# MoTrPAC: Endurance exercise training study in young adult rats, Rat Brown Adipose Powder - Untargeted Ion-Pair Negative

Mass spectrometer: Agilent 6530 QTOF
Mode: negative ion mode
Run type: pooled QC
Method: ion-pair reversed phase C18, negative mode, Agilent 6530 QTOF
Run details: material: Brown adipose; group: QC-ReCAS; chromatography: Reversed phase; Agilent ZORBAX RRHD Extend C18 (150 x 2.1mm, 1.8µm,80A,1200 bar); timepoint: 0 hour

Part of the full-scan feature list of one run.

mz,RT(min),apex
59.015,0.35,2.3e4
310.203,0.35,1.5e4
116.928,0.92,1.3e4
772.986,1.02,2.4e4
608.984,1.02,1.9e4
511.009,1.02,1.8e4
593.009,1.02,1.7e4
709.004,1.02,1.7e4
627.005,1.02,1.7e4
791.006,1.02,1.5e4
839.013,1.02,1.5e4
788.964,1.02,1.5e4
526.982,1.02,1.4e4
873.003,1.02,1.4e4
201.022,1.02,1.2e4
954.998,1.02,1.2e4
693.025,1.02,1.1e4
775.023,1.02,9.5e3
642.983,1.02,9.4e3
701.007,1.02,8.2e3
619.009,1.02,7.9e3
545.001,1.03,1.3e4
706.955,1.03,1.2e4
724.980,1.03,1.1e4
1197.984,1.03,8.9e3
469.023,1.05,2.8e5
59.014,1.05,5.0e4
141.015,1.07,3.2e5
1033.990,1.08,1.0e4
1131.968,1.08,9.7e3
1124.481,1.08,7.7e3
664.978,1.10,2.4e5
746.981,1.10,2.4e5
582.976,1.10,2.0e5
828.983,1.10,1.9e5
402.997,1.10,1.9e5
910.985,1.10,1.6e5
762.955,1.10,1.3e5
844.957,1.10,1.3e5
992.987,1.10,1.2e5
926.959,1.10,1.2e5
500.971,1.10,1.1e5
680.952,1.10,1.1e5
1008.962,1.10,1.1e5
1090.964,1.10,8.1e4
1074.990,1.10,8.0e4
320.994,1.10,7.7e4
598.947,1.10,6.7e4
418.971,1.10,6.5e4
1172.966,1.10,5.9e4
1024.936,1.10,5.8e4
942.934,1.10,5.8e4
1156.992,1.10,5.3e4
860.931,1.10,5.2e4
1106.939,1.10,5.0e4
778.929,1.10,4.5e4
1188.941,1.10,4.1e4
516.947,1.10,3.0e4
696.927,1.10,2.9e4
1122.910,1.10,2.4e4
958.905,1.10,2.1e4
1040.911,1.10,2.0e4
876.906,1.10,1.5e4
336.968,1.10,1.4e4
614.924,1.10,1.3e4
238.992,1.10,1.3e4
1041.975,1.10,1.1e4
1042.910,1.10,1.0e4
1082.978,1.10,9.9e3
1164.979,1.10,9.8e3
434.945,1.10,9.4e3
1049.964,1.10,9.4e3
1115.989,1.10,9.0e3
951.988,1.10,8.6e3
653.085,1.10,8.3e3
943.992,1.10,7.8e3
1139.958,1.10,7.8e3
968.958,1.10,7.7e3
567.002,1.12,3.2e5
649.004,1.12,3.2e5
731.006,1.12,3.0e5
305.020,1.12,2.5e5
223.018,1.12,9.2e4
569.002,1.12,3.5e4
486.002,1.12,3.3e4
156.989,1.12,1.1e4
387.023,1.13,3.3e5
551.028,1.13,2.7e5
633.030,1.13,2.2e5
813.009,1.13,2.0e5
715.032,1.13,1.8e5
895.011,1.13,1.4e5
977.013,1.13,1.0e5
1141.016,1.13,4.1e4
470.029,1.13,3.4e4
1043.038,1.13,2.9e4
1060.016,1.13,2.0e4
880.035,1.13,2.0e4
962.040,1.13,1.4e4
1067.001,1.13,7.8e3
690.988,1.15,3.3e4
675.014,1.15,2.7e4
757.016,1.15,2.6e4
608.986,1.15,2.5e4
1019.000,1.15,2.2e4
788.963,1.15,2.1e4
1034.979,1.15,2.0e4
706.962,1.15,1.9e4
1100.998,1.15,1.8e4
1132.961,1.15,1.2e4
526.995,1.17,3.1e4
855.006,1.17,2.0e4
624.972,1.17,1.9e4
870.981,1.17,1.5e4
937.009,1.17,1.5e4
952.983,1.17,1.3e4
724.995,1.17,8.9e3
886.952,1.17,8.8e3
127.002,1.18,9.6e3
116.929,1.20,8.4e3
179.056,1.21,2.8e4
104.036,1.21,2.6e4
145.062,1.23,5.6e4
316.117,1.23,3.4e4
242.080,1.23,1.6e4
131.047,1.23,1.2e4
331.129,1.23,1.1e4
361.139,1.23,9.0e3
381.111,1.25,1.3e5
402.165,1.25,2.3e4
763.227,1.25,1.5e4
214.048,1.25,1.4e4
638.213,1.25,1.3e4
271.004,1.25,8.6e3
499.051,1.26,8.4e4
631.139,1.26,5.3e4
624.066,1.26,4.8e4
749.080,1.26,4.8e4
756.154,1.26,4.1e4
874.095,1.26,4.0e4
881.167,1.26,3.0e4
506.124,1.26,2.9e4
1006.182,1.26,2.2e4
999.109,1.26,2.2e4
1131.196,1.26,1.9e4
589.092,1.26,1.2e4
839.122,1.26,9.9e3
758.151,1.26,9.9e3
633.138,1.26,9.7e3
883.166,1.26,9.5e3
1013.254,1.26,8.4e3
124.007,1.28,3.4e5
249.022,1.28,7.3e4
79.958,1.28,2.5e4
325.125,1.28,1.0e4
616.130,1.28,1.0e4
741.144,1.28,9.0e3
374.034,1.28,8.0e3
866.158,1.28,7.9e3
630.120,1.30,2.8e4
278.981,1.30,2.7e4
505.106,1.30,2.5e4
755.135,1.30,1.5e4
880.150,1.30,1.2e4
637.192,1.30,1.1e4
762.208,1.30,8.7e3
310.125,1.31,1.7e4
636.175,1.31,1.4e4
118.051,1.31,1.2e4
387.164,1.31,1.2e4
511.160,1.31,9.4e3
367.105,1.33,1.1e5
88.040,1.33,2.7e4
130.062,1.33,2.6e4
366.109,1.33,2.6e4
279.089,1.35,8.8e3
114.057,1.38,9.8e3
173.094,1.40,1.6e4
140.012,1.41,3.1e4
116.072,1.41,2.7e4
242.079,1.41,1.2e4
121.089,1.41,9.3e3
78.959,1.43,9.7e3
274.061,1.46,8.9e3
303.013,1.61,1.4e4
444.032,1.63,8.3e3
319.983,1.68,9.0e3
111.020,1.73,1.5e4
148.044,1.80,1.2e4
388.036,1.81,1.3e4
306.033,1.81,1.3e4
470.039,1.81,7.8e3
141.017,1.83,1.6e4
230.047,1.83,1.2e4
226.083,1.83,1.0e4
216.854,1.96,1.2e4
217.003,1.98,3.4e4
556.971,1.98,1.3e4
480.985,2.00,1.2e4
456.996,2.00,1.0e4
538.999,2.01,1.0e4
299.006,2.05,1.7e4
474.968,2.05,1.1e4
316.979,2.05,8.0e3
381.009,2.06,2.0e4
463.012,2.06,1.8e4
374.993,2.06,1.2e4
545.016,2.06,8.1e3
234.976,2.08,1.7e4
398.982,2.08,1.3e4
638.974,2.08,8.5e3
338.056,2.16,8.2e3
180.066,2.21,3.9e4
333.143,2.21,1.3e4
383.124,2.21,9.7e3
151.026,2.25,2.6e4
452.083,2.35,1.0e4
294.095,2.36,1.1e4
447.172,2.38,1.2e4
470.056,2.38,8.6e3
600.250,2.38,8.1e3
529.176,2.38,7.9e3
306.051,2.38,7.7e3
283.164,2.40,2.5e4
130.087,2.40,2.0e4
288.076,2.40,1.8e4
289.184,2.40,1.8e4
436.242,2.40,1.6e4
359.150,2.40,1.5e4
518.246,2.40,1.2e4
380.177,2.40,1.2e4
523.157,2.40,1.1e4
442.262,2.40,1.0e4
430.223,2.40,9.7e3
512.226,2.40,8.6e3
589.319,2.40,8.2e3
116.929,2.41,1.1e5
374.157,2.41,3.3e4
212.090,2.41,1.8e4
365.169,2.41,1.8e4
441.153,2.41,1.4e4
459.126,2.41,8.5e3
243.062,2.43,5.7e4
130.944,2.43,1.7e4
396.139,2.43,1.0e4
388.052,2.43,8.4e3
117.929,2.45,1.3e4
99.926,2.45,1.2e4
132.924,2.45,7.9e3
370.079,2.46,1.3e4
376.098,2.46,8.8e3
359.003,2.50,1.4e4
325.065,2.50,1.2e4
299.006,2.56,1.3e4
556.971,2.56,1.1e4
398.982,2.56,9.1e3
381.009,2.58,1.3e4
474.968,2.60,8.8e3
480.985,2.61,9.9e3
456.995,2.61,8.5e3
392.965,2.61,8.2e3
463.012,2.63,1.1e4
374.993,2.63,9.2e3
980.019,3.24,4.4e5
1037.932,3.24,1.7e5
1051.948,3.24,2.9e4
1079.942,3.24,1.5e4
982.997,3.24,1.4e4
966.001,3.24,7.8e3
158.939,3.61,1.2e4
267.073,3.69,1.2e4
146.046,3.76,3.1e4
346.011,3.76,8.0e3
331.046,3.78,1.3e4
245.971,3.78,1.1e4
183.971,3.78,7.9e3
315.081,3.79,3.2e4
116.929,3.89,2.7e4
267.073,3.93,1.3e4
299.006,4.03,9.2e3
141.017,4.06,8.0e3
217.003,4.11,1.7e4
234.976,4.11,1.3e4
158.939,4.23,1.7e4
132.030,4.36,9.9e3
287.050,4.36,7.7e3
167.021,4.44,1.2e4
183.016,4.49,1.3e4
165.005,4.51,8.1e3
164.072,4.72,8.9e3
322.061,4.72,7.9e3
487.100,5.04,1.2e4
547.121,5.06,1.4e4
217.003,5.11,1.5e4
141.017,5.11,8.7e3
425.081,5.22,3.7e4
426.084,5.22,2.0e4
445.053,5.37,2.1e4
333.059,5.41,1.1e4
273.038,5.57,2.2e4
158.939,5.66,1.8e4
134.047,5.76,2.7e4
326.111,5.76,1.8e4
439.043,5.76,1.0e4
382.030,5.76,1.0e4
266.089,5.76,8.5e3
291.989,5.79,1.3e4
130.945,5.86,1.8e4
59.015,5.87,2.6e4
310.204,5.87,2.5e4
308.099,5.92,9.5e3
447.959,5.94,1.5e4
465.970,5.94,1.3e4
209.031,5.94,1.2e4
245.044,5.94,9.3e3
129.020,5.94,8.4e3
191.021,5.95,3.0e4
298.025,5.95,1.6e4
147.031,5.95,1.1e4
639.766,5.95,1.0e4
194.947,5.97,5.2e4
292.924,5.97,3.1e4
176.937,5.97,1.7e4
314.906,5.97,1.5e4
412.882,5.97,1.2e4
526.825,5.97,1.2e4
390.901,5.97,1.1e4
624.801,5.97,9.8e3
96.970,5.99,4.9e4
78.960,5.99,1.5e4
744.760,5.99,1.1e4
532.841,5.99,9.5e3
216.929,5.99,8.8e3
346.297,5.99,8.0e3
134.895,6.07,1.2e5
136.892,6.07,3.7e4
399.948,6.07,9.5e3
135.895,6.09,1.5e4
955.972,6.15,1.5e4
70.947,6.15,1.3e4
72.943,6.20,1.0e4
1010.026,6.40,9.8e3
307.034,6.44,2.0e4
313.051,6.44,1.4e4
201.038,6.45,2.7e4
89.025,6.45,2.4e4
419.048,6.45,2.0e4
277.024,6.47,1.1e4
389.038,6.47,1.0e4
359.027,6.47,9.0e3
247.013,6.49,9.5e3
329.017,6.49,9.0e3
289.033,6.60,7.7e3
265.042,6.62,1.2e4
116.929,6.65,3.1e4
92.928,6.65,8.0e3
203.082,6.67,4.4e4
285.085,6.67,1.9e4
361.072,6.67,1.7e4
443.074,6.67,1.6e4
429.154,6.67,9.5e3
261.040,6.69,8.2e3
171.006,6.77,5.0e4
350.977,6.77,2.0e4
472.063,6.77,1.4e4
253.010,6.77,1.3e4
537.016,6.77,1.2e4
432.981,6.77,1.2e4
274.992,6.77,1.1e4
462.977,6.77,1.0e4
268.975,6.77,1.0e4
356.995,6.77,9.6e3
270.932,6.77,9.3e3
78.960,6.77,9.0e3
328.998,6.77,8.1e3
365.003,6.79,3.5e4
343.022,6.79,3.4e4
386.985,6.79,1.3e4
559.001,6.79,9.0e3
494.045,6.79,8.6e3
514.983,6.79,8.2e3
484.958,6.79,8.0e3
297.036,6.82,2.3e4
395.005,6.82,1.0e4
379.039,6.82,8.4e3
103.040,6.84,1.3e4
261.029,6.84,1.2e4
229.069,6.84,1.2e4
185.043,6.84,9.7e3
387.057,6.84,8.1e3
80.917,6.90,1.7e5
78.919,6.90,1.3e5
306.076,6.90,7.7e4
300.048,6.90,4.3e4
132.923,6.90,2.0e4
328.058,6.90,1.9e4
346.057,6.90,1.7e4
180.842,6.90,1.4e4
178.844,6.90,1.3e4
160.843,6.90,1.2e4
